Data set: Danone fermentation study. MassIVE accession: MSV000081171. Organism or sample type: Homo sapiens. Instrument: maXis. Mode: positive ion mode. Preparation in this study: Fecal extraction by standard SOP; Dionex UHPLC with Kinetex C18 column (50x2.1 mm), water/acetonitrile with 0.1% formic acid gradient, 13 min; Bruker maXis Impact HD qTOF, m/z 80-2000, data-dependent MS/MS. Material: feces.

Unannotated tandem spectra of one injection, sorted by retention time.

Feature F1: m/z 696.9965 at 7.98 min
101.071 ... 18%
101.102 ... 17%
108.086 ... 16%
117.092 ... 74%
133.102 ... 16%
175.133 ... 33%
187.154 ... 16%
215.143 ... 49%
233.173 ... 30%
244.164 ... 42%
273.185 ... 23%
273.697 ... 18%
303.184 ... 18%
311.210 ... 16%
372.244 ... 20%
415.806 ... 17%
459.324 ... 20%
484.723 ... 16%
506.342 ... 16%
679.456 ... 23%
688.489 ... 38%
693.456 ... 20%
693.509 ... 26%
694.379 ... 21%
694.489 ... 21%
695.376 ... 21%
695.457 ... 38%
697.002 ... 100%

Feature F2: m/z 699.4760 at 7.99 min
76.950 ... 2%
99.080 ... 2%
117.094 ... 7%
175.134 ... 5%
186.129 ... 5%
215.148 ... 6%
223.095 ... 2%
233.171 ... 2%
237.084 ... 2%
244.167 ... 3%
273.187 ... 4%
297.148 ... 2%
302.708 ... 3%
311.284 ... 2%
313.193 ... 2%
331.212 ... 2%
337.101 ... 3%
389.249 ... 5%
429.280 ... 2%
447.286 ... 2%
459.316 ... 2%
514.359 ... 2%
563.372 ... 2%
689.481 ... 2%
695.950 ... 2%
697.000 ... 15%
697.501 ... 11%
699.480 ... 100%

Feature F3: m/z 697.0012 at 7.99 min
81.032 ... 41%
99.081 ... 22%
101.095 ... 23%
117.092 ... 86%
118.090 ... 26%
121.105 ... 18%
175.135 ... 56%
186.126 ... 17%
215.137 ... 23%
215.156 ... 17%
233.177 ... 25%
244.171 ... 19%
273.186 ... 25%
291.074 ... 23%
331.221 ... 20%
351.259 ... 20%
372.226 ... 18%
447.296 ... 28%
459.339 ... 17%
505.332 ... 21%
585.017 ... 19%
621.423 ... 19%
679.458 ... 37%
693.481 ... 46%
693.859 ... 22%
694.509 ... 24%
695.455 ... 28%
696.995 ... 100%

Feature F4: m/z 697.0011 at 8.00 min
81.030 ... 10%
99.080 ... 9%
117.090 ... 20%
118.094 ... 10%
175.131 ... 37%
186.108 ... 12%
186.126 ... 10%
215.145 ... 26%
233.174 ... 18%
234.180 ... 10%
313.196 ... 14%
331.213 ... 12%
331.234 ... 16%
389.245 ... 14%
401.235 ... 10%
447.293 ... 12%
487.327 ... 13%
505.345 ... 16%
563.365 ... 15%
621.412 ... 19%
679.451 ... 9%
686.532 ... 10%
688.498 ... 24%
688.982 ... 10%
694.475 ... 19%
694.541 ... 12%
695.029 ... 10%
696.997 ... 100%

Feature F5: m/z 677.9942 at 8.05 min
79.053 ... 8%
99.082 ... 11%
108.086 ... 16%
115.074 ... 32%
117.091 ... 65%
133.088 ... 10%
166.129 ... 13%
173.114 ... 8%
175.134 ... 52%
195.150 ... 15%
204.152 ... 13%
219.173 ... 7%
233.174 ... 18%
262.195 ... 15%
291.215 ... 13%
309.230 ... 8%
337.107 ... 75%
338.111 ... 10%
349.244 ... 7%
365.137 ... 100%
366.136 ... 32%
368.274 ... 6%
383.246 ... 6%
403.215 ... 8%
465.339 ... 8%
573.998 ... 6%
675.482 ... 11%
676.441 ... 6%

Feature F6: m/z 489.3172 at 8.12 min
91.054 ... 6%
141.126 ... 7%
144.085 ... 8%
147.063 ... 9%
147.114 ... 6%
155.055 ... 8%
159.029 ... 6%
165.097 ... 9%
167.155 ... 9%
189.024 ... 8%
203.129 ... 9%
205.041 ... 5%
207.065 ... 6%
207.086 ... 8%
211.061 ... 6%
234.954 ... 5%
235.148 ... 7%
257.186 ... 7%
293.205 ... 8%
342.314 ... 6%
383.333 ... 8%
429.278 ... 8%
429.304 ... 7%
468.358 ... 8%
486.261 ... 9%
487.346 ... 9%
487.439 ... 10%
489.316 ... 100%

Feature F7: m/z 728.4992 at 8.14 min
117.090 ... 17%
133.117 ... 5%
135.116 ... 5%
163.146 ... 6%
175.135 ... 9%
184.073 ... 20%
185.077 ... 5%
189.107 ... 5%
231.179 ... 8%
233.176 ... 5%
246.145 ... 5%
318.215 ... 5%
337.272 ... 5%
349.271 ... 5%
401.224 ... 5%
403.260 ... 5%
416.279 ... 5%
543.387 ... 6%
618.673 ... 5%
680.469 ... 5%
724.607 ... 23%
724.970 ... 6%
725.455 ... 5%
725.494 ... 10%
725.588 ... 8%
725.631 ... 9%
726.012 ... 17%
728.502 ... 100%

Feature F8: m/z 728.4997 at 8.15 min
87.043 ... 4%
117.092 ... 4%
134.005 ... 3%
140.072 ... 4%
149.101 ... 3%
157.118 ... 3%
158.079 ... 3%
175.131 ... 5%
184.071 ... 14%
213.167 ... 3%
215.185 ... 3%
233.176 ... 5%
244.169 ... 4%
273.183 ... 3%
275.201 ... 3%
357.279 ... 5%
414.301 ... 5%
416.311 ... 3%
505.335 ... 7%
555.243 ... 3%
563.376 ... 3%
603.409 ... 3%
718.498 ... 3%
724.614 ... 4%
725.461 ... 8%
726.020 ... 14%
726.526 ... 10%
728.500 ... 100%

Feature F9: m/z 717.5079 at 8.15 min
117.091 ... 100%
135.117 ... 14%
149.134 ... 14%
157.124 ... 12%
175.130 ... 38%
184.073 ... 15%
186.122 ... 74%
189.112 ... 23%
215.143 ... 23%
227.050 ... 12%
233.174 ... 37%
244.164 ... 29%
270.713 ... 13%
273.183 ... 16%
331.232 ... 14%
337.107 ... 31%
357.271 ... 12%
389.253 ... 19%
414.308 ... 33%
415.319 ... 13%
416.239 ... 15%
429.279 ... 12%
437.222 ... 12%
447.287 ... 14%
509.397 ... 16%
531.362 ... 19%
714.501 ... 15%
715.487 ... 20%

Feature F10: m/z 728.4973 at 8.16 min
115.078 ... 3%
117.093 ... 11%
157.118 ... 3%
175.132 ... 5%
184.070 ... 6%
187.154 ... 3%
215.141 ... 3%
215.185 ... 5%
233.177 ... 3%
273.187 ... 3%
302.712 ... 3%
339.277 ... 4%
357.285 ... 5%
360.748 ... 3%
389.270 ... 3%
412.289 ... 5%
414.305 ... 7%
447.298 ... 4%
563.379 ... 4%
717.513 ... 3%
718.010 ... 4%
718.515 ... 3%
724.971 ... 6%
725.464 ... 5%
725.609 ... 3%
726.021 ... 20%
726.529 ... 15%
728.497 ... 100%

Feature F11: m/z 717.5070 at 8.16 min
117.091 ... 100%
157.124 ... 11%
175.131 ... 44%
186.125 ... 29%
215.143 ... 15%
233.174 ... 43%
244.168 ... 13%
261.104 ... 11%
273.185 ... 27%
291.722 ... 10%
302.714 ... 15%
313.199 ... 13%
331.213 ... 8%
337.107 ... 9%
339.265 ... 10%
340.264 ... 9%
349.259 ... 10%
414.299 ... 25%
415.238 ... 10%
415.306 ... 13%
447.295 ... 10%
448.305 ... 13%
505.335 ... 13%
679.478 ... 9%
715.462 ... 10%
715.513 ... 9%
715.552 ... 13%
717.499 ... 13%

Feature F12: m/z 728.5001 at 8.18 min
115.078 ... 2%
117.090 ... 8%
124.997 ... 2%
157.120 ... 2%
175.132 ... 6%
184.073 ... 5%
186.125 ... 2%
233.174 ... 3%
244.165 ... 4%
273.190 ... 5%
291.226 ... 2%
349.265 ... 2%
447.293 ... 2%
505.335 ... 4%
563.382 ... 2%
621.417 ... 3%
679.467 ... 2%
717.501 ... 3%
718.013 ... 2%
718.515 ... 2%
724.481 ... 2%
724.966 ... 2%
725.397 ... 2%
725.469 ... 4%
726.020 ... 14%
726.447 ... 2%
726.523 ... 13%
728.501 ... 100%

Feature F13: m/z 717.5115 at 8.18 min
81.030 ... 15%
115.077 ... 11%
117.090 ... 100%
157.107 ... 11%
157.122 ... 13%
175.133 ... 49%
186.124 ... 20%
215.147 ... 46%
233.175 ... 61%
244.166 ... 37%
245.173 ... 10%
273.169 ... 21%
273.186 ... 19%
291.217 ... 16%
302.207 ... 14%
302.710 ... 20%
331.219 ... 18%
371.247 ... 11%
389.252 ... 21%
414.297 ... 17%
429.278 ... 12%
447.285 ... 14%
505.333 ... 18%
506.336 ... 11%
554.486 ... 16%
621.419 ... 20%
678.453 ... 10%
715.505 ... 16%

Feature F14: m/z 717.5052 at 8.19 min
81.030 ... 22%
87.043 ... 9%
99.080 ... 29%
115.074 ... 22%
117.090 ... 100%
118.094 ... 9%
175.133 ... 58%
176.132 ... 8%
184.071 ... 9%
186.124 ... 65%
215.145 ... 15%
233.176 ... 31%
244.160 ... 37%
273.187 ... 22%
302.208 ... 11%
313.196 ... 12%
331.221 ... 16%
388.252 ... 9%
389.244 ... 22%
414.305 ... 10%
447.294 ... 14%
449.311 ... 9%
505.336 ... 20%
551.387 ... 11%
563.368 ... 13%
621.416 ... 14%
679.469 ... 24%
715.502 ... 10%

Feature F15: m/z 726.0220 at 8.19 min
117.090 ... 71%
157.104 ... 13%
175.132 ... 44%
215.148 ... 24%
233.181 ... 28%
273.186 ... 48%
291.223 ... 14%
302.705 ... 14%
313.201 ... 19%
431.207 ... 13%
447.297 ... 13%
505.335 ... 29%
519.253 ... 14%
523.438 ... 17%
563.376 ... 26%
569.306 ... 13%
621.328 ... 30%
622.328 ... 18%
715.515 ... 14%
718.015 ... 18%
718.511 ... 17%
723.400 ... 26%
723.487 ... 34%
723.543 ... 21%
723.601 ... 13%
724.409 ... 19%
724.469 ... 61%
726.017 ... 100%

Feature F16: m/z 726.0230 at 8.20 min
99.079 ... 17%
101.098 ... 11%
115.076 ... 11%
117.091 ... 96%
175.133 ... 38%
186.120 ... 18%
215.147 ... 12%
233.175 ... 33%
244.165 ... 30%
273.180 ... 32%
291.212 ... 16%
302.207 ... 12%
389.254 ... 18%
447.295 ... 26%
505.329 ... 21%
563.379 ... 14%
621.327 ... 19%
621.420 ... 14%
679.461 ... 23%
718.015 ... 19%
722.603 ... 14%
723.397 ... 40%
723.485 ... 24%
723.571 ... 19%
724.386 ... 35%
724.461 ... 39%
724.512 ... 18%
726.016 ... 100%

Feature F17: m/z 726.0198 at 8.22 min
115.075 ... 10%
117.089 ... 58%
175.132 ... 38%
186.125 ... 32%
215.143 ... 16%
233.173 ... 14%
244.167 ... 15%
273.189 ... 23%
302.207 ... 27%
331.204 ... 12%
447.293 ... 22%
505.335 ... 22%
563.373 ... 19%
593.339 ... 11%
621.423 ... 16%
677.452 ... 15%
679.456 ... 22%
717.521 ... 14%
717.995 ... 10%
722.590 ... 25%
723.322 ... 11%
723.397 ... 100%
723.495 ... 19%
723.547 ... 20%
724.050 ... 11%
724.399 ... 42%
724.472 ... 37%
726.021 ... 85%

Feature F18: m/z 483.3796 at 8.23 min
97.064 ... 3%
105.069 ... 4%
111.108 ... 3%
125.098 ... 4%
181.115 ... 4%
187.116 ... 7%
191.106 ... 5%
195.143 ... 6%
196.040 ... 4%
201.148 ... 4%
215.095 ... 4%
215.140 ... 4%
219.128 ... 3%
220.137 ... 4%
283.172 ... 5%
287.018 ... 3%
328.955 ... 5%
329.235 ... 6%
358.708 ... 5%
429.837 ... 7%
466.405 ... 4%
476.185 ... 5%
480.552 ... 11%
481.261 ... 3%
481.353 ... 22%
481.507 ... 4%
481.552 ... 5%
483.381 ... 100%

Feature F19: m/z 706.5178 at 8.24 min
99.079 ... 15%
101.095 ... 33%
108.086 ... 34%
115.077 ... 22%
117.090 ... 83%
133.085 ... 12%
137.106 ... 26%
157.124 ... 25%
166.127 ... 20%
175.132 ... 100%
184.076 ... 27%
204.153 ... 28%
233.171 ... 29%
262.188 ... 18%
291.213 ... 46%
365.134 ... 99%
366.140 ... 25%
407.299 ... 12%
465.341 ... 12%
691.479 ... 12%
702.468 ... 24%
702.941 ... 28%
703.452 ... 34%
703.533 ... 48%
703.951 ... 14%
704.000 ... 14%
704.456 ... 13%
704.553 ... 25%

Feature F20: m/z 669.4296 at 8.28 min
81.032 ... 3%
87.044 ... 34%
88.046 ... 4%
90.977 ... 4%
117.093 ... 5%
146.105 ... 3%
200.121 ... 11%
203.129 ... 6%
223.062 ... 3%
229.146 ... 6%
258.114 ... 3%
258.162 ... 5%
261.166 ... 4%
287.180 ... 3%
313.196 ... 3%
325.192 ... 4%
365.133 ... 6%
371.239 ... 4%
599.429 ... 10%
600.433 ... 15%
605.367 ... 3%
666.198 ... 3%
666.889 ... 4%
666.946 ... 25%
667.221 ... 3%
667.454 ... 34%
667.510 ... 9%
669.430 ... 100%

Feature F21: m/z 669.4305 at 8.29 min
81.031 ... 4%
87.044 ... 17%
117.090 ... 4%
125.099 ... 7%
145.071 ... 3%
185.122 ... 3%
200.122 ... 7%
202.137 ... 4%
203.129 ... 10%
211.031 ... 4%
229.152 ... 3%
255.158 ... 3%
262.113 ... 3%
325.199 ... 7%
359.199 ... 3%
365.132 ... 7%
366.140 ... 4%
387.235 ... 5%
515.311 ... 3%
533.338 ... 3%
588.396 ... 3%
599.432 ... 7%
652.492 ... 3%
653.460 ... 3%
666.484 ... 3%
666.951 ... 23%
667.452 ... 29%
669.432 ... 100%

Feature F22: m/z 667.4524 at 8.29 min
87.043 ... 100%
117.087 ... 22%
197.130 ... 13%
200.116 ... 12%
203.129 ... 15%
229.143 ... 14%
230.128 ... 12%
287.183 ... 29%
311.302 ... 16%
319.212 ... 14%
325.194 ... 19%
365.127 ... 22%
366.138 ... 12%
380.328 ... 14%
411.377 ... 15%
483.342 ... 13%
599.437 ... 30%
600.424 ... 14%
648.470 ... 15%
664.473 ... 66%
664.606 ... 11%
664.969 ... 15%
665.426 ... 48%
665.495 ... 11%
665.588 ... 11%
665.628 ... 13%
665.918 ... 18%
667.458 ... 77%

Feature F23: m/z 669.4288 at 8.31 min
81.031 ... 5%
87.045 ... 23%
97.103 ... 5%
200.120 ... 10%
227.130 ... 4%
229.144 ... 9%
258.146 ... 3%
279.189 ... 3%
312.306 ... 3%
316.718 ... 3%
345.230 ... 4%
357.283 ... 3%
359.240 ... 3%
361.228 ... 4%
365.136 ... 7%
388.245 ... 3%
417.236 ... 4%
475.295 ... 3%
481.400 ... 3%
495.416 ... 3%
600.421 ... 3%
649.414 ... 3%
650.427 ... 3%
666.424 ... 3%
666.956 ... 25%
667.292 ... 3%
667.456 ... 21%
669.431 ... 100%

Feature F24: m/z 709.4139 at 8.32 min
87.043 ... 1%
117.096 ... 1%
135.080 ... 1%
151.075 ... 1%
184.078 ... 2%
215.152 ... 1%
229.139 ... 1%
298.035 ... 1%
337.101 ... 2%
365.136 ... 5%
366.136 ... 1%
414.294 ... 1%
425.376 ... 1%
521.219 ... 1%
551.272 ... 2%
579.273 ... 2%
607.347 ... 3%
633.315 ... 1%
651.333 ... 3%
653.349 ... 5%
654.349 ... 2%
705.446 ... 1%
706.464 ... 2%
707.161 ... 1%
707.313 ... 2%
707.398 ... 30%
707.472 ... 3%
709.413 ... 100%

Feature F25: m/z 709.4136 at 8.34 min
79.066 ... 1%
87.043 ... 3%
117.091 ... 3%
159.133 ... 1%
184.073 ... 3%
229.148 ... 2%
251.126 ... 2%
258.162 ... 2%
319.197 ... 2%
365.137 ... 15%
366.141 ... 3%
395.279 ... 1%
414.299 ... 2%
475.188 ... 2%
505.272 ... 3%
579.271 ... 5%
580.283 ... 2%
597.291 ... 2%
651.334 ... 4%
653.342 ... 5%
654.359 ... 3%
690.965 ... 1%
694.576 ... 2%
705.449 ... 2%
706.969 ... 1%
707.398 ... 37%
707.471 ... 4%
709.411 ... 100%

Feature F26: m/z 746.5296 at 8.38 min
87.043 ... 25%
99.080 ... 32%
115.075 ... 22%
117.090 ... 100%
157.124 ... 32%
175.133 ... 87%
186.126 ... 42%
197.113 ... 16%
215.144 ... 41%
233.172 ... 49%
244.165 ... 46%
270.713 ... 16%
273.189 ... 42%
291.215 ... 25%
302.208 ... 25%
331.213 ... 18%
360.755 ... 17%
389.249 ... 47%
447.295 ... 44%
487.327 ... 18%
505.333 ... 26%
561.364 ... 16%
563.379 ... 32%
564.394 ... 16%
621.427 ... 27%
679.452 ... 24%
737.499 ... 19%
744.850 ... 36%

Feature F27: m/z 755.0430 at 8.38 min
99.079 ... 7%
101.095 ... 10%
115.076 ... 9%
117.092 ... 55%
175.134 ... 33%
186.125 ... 23%
215.149 ... 12%
233.175 ... 17%
244.169 ... 26%
273.188 ... 7%
291.218 ... 11%
302.209 ... 13%
331.227 ... 14%
365.139 ... 8%
389.250 ... 12%
447.295 ... 12%
505.333 ... 11%
563.375 ... 19%
621.416 ... 19%
679.464 ... 16%
737.508 ... 16%
744.045 ... 8%
746.530 ... 15%
747.024 ... 21%
747.539 ... 11%
752.571 ... 14%
753.060 ... 11%
755.042 ... 100%

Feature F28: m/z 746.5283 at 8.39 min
81.030 ... 18%
99.080 ... 27%
101.095 ... 13%
115.073 ... 19%
117.090 ... 100%
159.142 ... 13%
175.132 ... 53%
176.134 ... 18%
186.123 ... 59%
215.147 ... 65%
233.176 ... 28%
244.164 ... 48%
273.184 ... 40%
291.212 ... 17%
302.206 ... 32%
302.708 ... 16%
313.198 ... 21%
331.229 ... 15%
360.245 ... 14%
389.247 ... 24%
445.280 ... 13%
447.293 ... 32%
505.344 ... 14%
563.371 ... 23%
603.412 ... 13%
621.423 ... 24%
679.461 ... 31%
744.845 ... 15%

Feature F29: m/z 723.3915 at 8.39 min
101.071 ... 9%
117.092 ... 21%
151.079 ... 8%
184.073 ... 8%
221.115 ... 7%
251.174 ... 6%
259.145 ... 6%
283.046 ... 6%
344.126 ... 6%
385.223 ... 7%
417.798 ... 7%
425.068 ... 7%
449.280 ... 9%
466.226 ... 8%
521.265 ... 8%
537.436 ... 7%
611.276 ... 17%
622.327 ... 9%
667.341 ... 13%
668.324 ... 18%
719.484 ... 11%
719.512 ... 14%
720.506 ... 15%
720.964 ... 7%
721.437 ... 9%
721.483 ... 13%
721.516 ... 18%
723.395 ... 100%

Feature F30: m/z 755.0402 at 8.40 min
99.079 ... 19%
101.094 ... 11%
117.091 ... 30%
175.134 ... 30%
197.118 ... 8%
215.146 ... 9%
233.173 ... 21%
244.164 ... 24%
291.207 ... 11%
302.206 ... 11%
313.200 ... 9%
331.215 ... 12%
360.250 ... 11%
389.256 ... 20%
445.314 ... 8%
447.294 ... 31%
448.302 ... 11%
505.327 ... 27%
506.337 ... 11%
563.378 ... 21%
621.421 ... 21%
679.458 ... 17%
738.511 ... 10%
744.061 ... 9%
747.534 ... 9%
751.527 ... 9%
752.534 ... 16%
755.047 ... 100%

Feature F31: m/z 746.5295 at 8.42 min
81.030 ... 26%
99.080 ... 37%
101.095 ... 20%
115.076 ... 25%
117.090 ... 100%
157.126 ... 25%
159.136 ... 24%
175.131 ... 64%
185.118 ... 20%
186.123 ... 36%
214.138 ... 16%
215.143 ... 40%
233.174 ... 31%
244.166 ... 47%
273.187 ... 68%
302.205 ... 35%
313.195 ... 16%
389.251 ... 38%
447.295 ... 43%
505.333 ... 34%
561.366 ... 20%
563.376 ... 41%
621.415 ... 19%
622.421 ... 21%
679.461 ... 29%
737.504 ... 42%
738.510 ... 16%
744.533 ... 16%

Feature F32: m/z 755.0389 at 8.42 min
101.094 ... 14%
117.090 ... 38%
157.122 ... 12%
175.133 ... 20%
186.123 ... 12%
215.150 ... 18%
233.174 ... 26%
244.166 ... 19%
273.186 ... 17%
302.213 ... 18%
313.197 ... 15%
331.221 ... 22%
371.242 ... 14%
389.251 ... 21%
447.290 ... 54%
505.331 ... 34%
545.369 ... 15%
563.385 ... 24%
621.410 ... 17%
679.468 ... 30%
737.504 ... 29%
746.532 ... 13%
747.041 ... 12%
751.528 ... 17%
752.551 ... 34%
753.064 ... 18%
753.506 ... 16%
755.038 ... 100%

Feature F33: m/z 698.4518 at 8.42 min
87.043 ... 22%
88.046 ... 4%
101.053 ... 2%
117.090 ... 3%
125.104 ... 3%
128.105 ... 3%
145.085 ... 4%
163.000 ... 3%
203.128 ... 3%
215.142 ... 3%
226.127 ... 3%
255.158 ... 2%
258.161 ... 5%
261.176 ... 4%
306.280 ... 4%
313.171 ... 2%
345.229 ... 3%
401.231 ... 3%
417.228 ... 4%
512.418 ... 3%
659.234 ... 3%
676.454 ... 3%
679.567 ... 3%
695.511 ... 3%
695.591 ... 3%
695.979 ... 35%
696.477 ... 23%
698.451 ... 100%

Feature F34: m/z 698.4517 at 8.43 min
81.029 ... 2%
87.044 ... 20%
101.063 ... 2%
117.093 ... 3%
145.087 ... 3%
175.132 ... 3%
184.076 ... 4%
200.122 ... 9%
229.142 ... 2%
255.160 ... 2%
261.165 ... 2%
337.111 ... 4%
345.227 ... 2%
359.203 ... 2%
589.357 ... 2%
648.415 ... 2%
675.963 ... 3%
695.480 ... 2%
695.573 ... 3%
695.975 ... 31%
696.479 ... 19%
696.751 ... 2%
698.451 ... 100%

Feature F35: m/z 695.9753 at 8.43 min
81.063 ... 5%
87.044 ... 94%
139.074 ... 7%
150.088 ... 5%
173.136 ... 6%
191.158 ... 7%
200.121 ... 9%
203.132 ... 11%
229.147 ... 14%
273.181 ... 6%
277.214 ... 5%
282.032 ... 5%
287.195 ... 7%
331.212 ... 5%
365.160 ... 5%
412.281 ... 7%
417.247 ... 8%
439.269 ... 5%
475.280 ... 5%
487.107 ... 6%
646.442 ... 9%
675.446 ... 10%
689.414 ... 5%
692.511 ... 5%
693.509 ... 30%
694.004 ... 13%
695.976 ... 100%

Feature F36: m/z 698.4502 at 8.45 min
81.031 ... 2%
87.044 ... 18%
88.048 ... 3%
101.090 ... 2%
145.085 ... 3%
200.122 ... 3%
203.127 ... 6%
229.140 ... 6%
239.152 ... 2%
258.160 ... 6%
275.159 ... 2%
287.163 ... 2%
287.187 ... 4%
341.188 ... 3%
359.213 ... 2%
417.244 ... 3%
559.476 ... 2%
675.955 ... 2%
676.453 ... 3%
695.448 ... 3%
695.549 ... 5%
695.867 ... 2%
695.973 ... 46%
696.477 ... 21%
696.565 ... 3%
696.860 ... 2%
698.453 ... 100%

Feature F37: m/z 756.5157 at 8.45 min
99.079 ... 4%
115.076 ... 8%
117.090 ... 11%
175.133 ... 15%
184.074 ... 9%
215.143 ... 7%
243.155 ... 7%
244.166 ... 5%
273.189 ... 6%
291.221 ... 6%
302.207 ... 6%
331.217 ... 4%
365.133 ... 4%
389.250 ... 5%
447.296 ... 8%
485.312 ... 4%
505.334 ... 8%
563.380 ... 8%
619.399 ... 4%
621.418 ... 6%
679.475 ... 4%
737.506 ... 9%
746.531 ... 5%
747.541 ... 5%
754.039 ... 10%
754.454 ... 5%
754.542 ... 15%
756.510 ... 100%

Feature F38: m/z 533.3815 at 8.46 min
81.071 ... 1%
124.072 ... 1%
125.054 ... 1%
131.038 ... 1%
147.042 ... 2%
176.114 ... 1%
177.001 ... 1%
219.099 ... 1%
244.165 ... 1%
249.113 ... 1%
251.124 ... 1%
282.279 ... 2%
292.955 ... 1%
318.981 ... 1%
320.236 ... 1%
324.845 ... 1%
363.257 ... 1%
365.156 ... 1%
371.322 ... 1%
375.201 ... 1%
411.359 ... 2%
427.145 ... 1%
483.417 ... 1%
495.393 ... 2%
513.394 ... 1%
530.354 ... 1%
531.385 ... 6%
533.380 ... 100%

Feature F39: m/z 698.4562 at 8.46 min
87.044 ... 15%
88.050 ... 2%
117.093 ... 2%
163.111 ... 2%
184.071 ... 2%
198.175 ... 2%
227.166 ... 2%
264.183 ... 2%
287.172 ... 2%
287.691 ... 2%
302.204 ... 2%
316.203 ... 2%
371.234 ... 2%
416.325 ... 2%
533.378 ... 2%
561.496 ... 3%
580.450 ... 2%
675.448 ... 5%
677.494 ... 3%
695.443 ... 2%
695.505 ... 5%
695.567 ... 3%
695.973 ... 23%
696.423 ... 3%
696.479 ... 12%
696.556 ... 4%
698.449 ... 100%

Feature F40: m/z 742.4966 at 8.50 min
81.032 ... 11%
87.045 ... 15%
101.098 ... 7%
117.092 ... 17%
214.138 ... 11%
215.143 ... 9%
229.144 ... 15%
244.170 ... 9%
255.160 ... 8%
292.065 ... 9%
305.880 ... 7%
306.281 ... 8%
325.201 ... 7%
447.313 ... 8%
503.329 ... 11%
505.341 ... 7%
563.379 ... 7%
677.460 ... 10%
679.463 ... 12%
720.498 ... 11%
738.508 ... 8%
739.476 ... 7%
739.521 ... 13%
739.572 ... 22%
740.023 ... 21%
740.485 ... 10%
740.533 ... 12%
742.498 ... 100%

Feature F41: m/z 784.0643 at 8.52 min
81.031 ... 16%
87.042 ... 12%
99.079 ... 12%
117.090 ... 42%
175.132 ... 35%
215.147 ... 18%
233.175 ... 13%
243.205 ... 12%
255.158 ... 14%
260.239 ... 30%
273.186 ... 24%
302.210 ... 21%
313.203 ... 12%
389.250 ... 29%
563.372 ... 17%
588.539 ... 43%
606.528 ... 14%
619.390 ... 12%
621.433 ... 18%
750.575 ... 21%
751.565 ... 13%
780.459 ... 46%
780.569 ... 13%
781.452 ... 22%
781.521 ... 16%
781.584 ... 30%
782.555 ... 18%
784.063 ... 100%

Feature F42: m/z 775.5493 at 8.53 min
81.031 ... 34%
99.079 ... 20%
101.099 ... 13%
115.074 ... 18%
117.091 ... 100%
157.114 ... 16%
159.140 ... 11%
175.133 ... 56%
184.075 ... 13%
186.123 ... 54%
215.147 ... 23%
233.175 ... 32%
244.163 ... 41%
273.190 ... 33%
291.215 ... 11%
302.209 ... 18%
360.254 ... 19%
389.253 ... 25%
447.294 ... 20%
487.318 ... 15%
505.334 ... 24%
561.367 ... 12%
563.374 ... 27%
621.419 ... 25%
622.413 ... 12%
679.456 ... 16%
773.540 ... 16%
775.551 ... 15%

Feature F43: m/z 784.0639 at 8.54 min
117.089 ... 30%
175.133 ... 36%
186.122 ... 12%
233.173 ... 14%
243.213 ... 17%
244.159 ... 9%
260.237 ... 32%
273.187 ... 21%
328.320 ... 12%
331.209 ... 14%
389.248 ... 24%
447.297 ... 9%
505.326 ... 19%
563.373 ... 24%
588.533 ... 29%
589.549 ... 9%
606.543 ... 16%
621.423 ... 9%
679.464 ... 13%
680.465 ... 11%
750.591 ... 30%
751.600 ... 11%
768.595 ... 9%
776.051 ... 17%
780.463 ... 23%
781.451 ... 10%
781.584 ... 24%
784.063 ... 100%

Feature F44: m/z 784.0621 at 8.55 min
99.081 ... 9%
117.090 ... 38%
175.129 ... 21%
233.176 ... 13%
260.234 ... 24%
273.186 ... 12%
291.219 ... 9%
302.705 ... 9%
331.228 ... 16%
389.256 ... 15%
390.258 ... 9%
447.292 ... 15%
505.336 ... 16%
563.374 ... 12%
564.389 ... 10%
588.531 ... 9%
606.557 ... 8%
621.425 ... 15%
679.461 ... 19%
737.501 ... 13%
750.587 ... 10%
776.048 ... 16%
780.458 ... 17%
781.591 ... 24%
782.085 ... 8%
782.525 ... 10%
782.562 ... 14%
784.061 ... 100%

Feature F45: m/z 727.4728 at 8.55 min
87.043 ... 34%
108.085 ... 4%
115.074 ... 5%
117.091 ... 7%
184.076 ... 5%
200.121 ... 6%
203.125 ... 4%
215.126 ... 4%
229.139 ... 6%
233.180 ... 8%
258.162 ... 4%
314.196 ... 4%
316.204 ... 6%
337.101 ... 5%
365.135 ... 4%
397.223 ... 6%
412.282 ... 5%
415.234 ... 4%
416.321 ... 4%
417.260 ... 5%
622.437 ... 4%
682.994 ... 4%
723.517 ... 4%
724.023 ... 4%
724.521 ... 4%
724.999 ... 22%
725.498 ... 26%
727.472 ... 100%

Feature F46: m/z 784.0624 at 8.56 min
87.044 ... 12%
101.097 ... 9%
117.090 ... 31%
157.121 ... 18%
175.134 ... 28%
215.144 ... 11%
233.173 ... 11%
273.183 ... 15%
302.213 ... 18%
331.208 ... 12%
389.249 ... 13%
447.294 ... 33%
505.333 ... 27%
563.374 ... 18%
588.539 ... 13%
621.424 ... 27%
622.415 ... 10%
679.466 ... 20%
680.461 ... 9%
737.500 ... 14%
750.584 ... 11%
775.554 ... 16%
776.055 ... 10%
780.469 ... 18%
781.468 ... 10%
781.539 ... 10%
781.592 ... 16%
784.061 ... 100%

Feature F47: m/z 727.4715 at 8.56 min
81.032 ... 5%
87.043 ... 18%
99.079 ... 3%
115.073 ... 3%
117.094 ... 4%
157.100 ... 2%
184.073 ... 3%
203.126 ... 3%
214.135 ... 3%
233.176 ... 2%
279.194 ... 2%
287.189 ... 4%
337.104 ... 3%
341.192 ... 3%
349.264 ... 3%
359.176 ... 2%
389.256 ... 2%
417.235 ... 3%
417.256 ... 3%
505.341 ... 3%
704.466 ... 5%
724.041 ... 2%
724.518 ... 3%
724.995 ... 32%
725.500 ... 34%
725.568 ... 3%
725.828 ... 3%
727.471 ... 100%

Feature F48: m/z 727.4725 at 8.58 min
81.031 ... 2%
87.044 ... 23%
99.075 ... 2%
101.096 ... 2%
108.085 ... 4%
115.074 ... 3%
117.089 ... 2%
175.135 ... 3%
200.121 ... 2%
203.124 ... 3%
204.129 ... 2%
215.147 ... 2%
229.138 ... 3%
287.185 ... 2%
291.222 ... 2%
337.102 ... 3%
413.283 ... 2%
591.355 ... 2%
681.484 ... 2%
704.467 ... 3%
704.963 ... 2%
705.465 ... 2%
724.994 ... 44%
725.398 ... 3%
725.498 ... 31%
725.566 ... 2%
725.800 ... 2%
727.471 ... 100%

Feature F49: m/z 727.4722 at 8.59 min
81.031 ... 1%
87.043 ... 18%
97.064 ... 1%
108.087 ... 2%
117.090 ... 2%
137.103 ... 1%
145.085 ... 1%
175.126 ... 1%
184.074 ... 3%
186.130 ... 1%
195.144 ... 1%
203.129 ... 2%
258.164 ... 3%
287.178 ... 2%
313.196 ... 2%
316.716 ... 1%
337.111 ... 2%
649.418 ... 1%
652.444 ... 1%
675.439 ... 2%
681.468 ... 1%
704.465 ... 2%
704.964 ... 3%
724.588 ... 2%
724.994 ... 26%
725.417 ... 1%
725.498 ... 29%
727.473 ... 100%

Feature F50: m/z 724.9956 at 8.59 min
81.031 ... 15%
87.044 ... 100%
99.077 ... 10%
108.082 ... 11%
115.078 ... 12%
117.089 ... 8%
175.129 ... 11%
184.071 ... 8%
200.116 ... 11%
213.110 ... 10%
229.146 ... 11%
233.173 ... 13%
258.163 ... 16%
261.165 ... 8%
287.186 ... 14%
287.684 ... 8%
288.186 ... 8%
316.206 ... 8%
475.296 ... 8%
704.472 ... 18%
704.963 ... 12%
705.479 ... 16%
721.455 ... 11%
721.513 ... 18%
722.523 ... 24%
723.012 ... 17%
723.443 ... 8%
724.995 ... 92%

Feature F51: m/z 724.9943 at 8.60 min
81.030 ... 11%
87.044 ... 46%
101.091 ... 5%
115.073 ... 5%
117.090 ... 25%
135.115 ... 6%
175.135 ... 16%
186.124 ... 6%
200.123 ... 9%
204.150 ... 7%
229.139 ... 10%
233.171 ... 9%
255.160 ... 6%
258.157 ... 7%
261.168 ... 13%
337.104 ... 18%
559.501 ... 5%
591.366 ... 7%
693.398 ... 6%
704.464 ... 16%
704.975 ... 7%
721.505 ... 14%
721.587 ... 6%
722.358 ... 7%
722.518 ... 31%
723.024 ... 19%
723.410 ... 6%
724.996 ... 100%
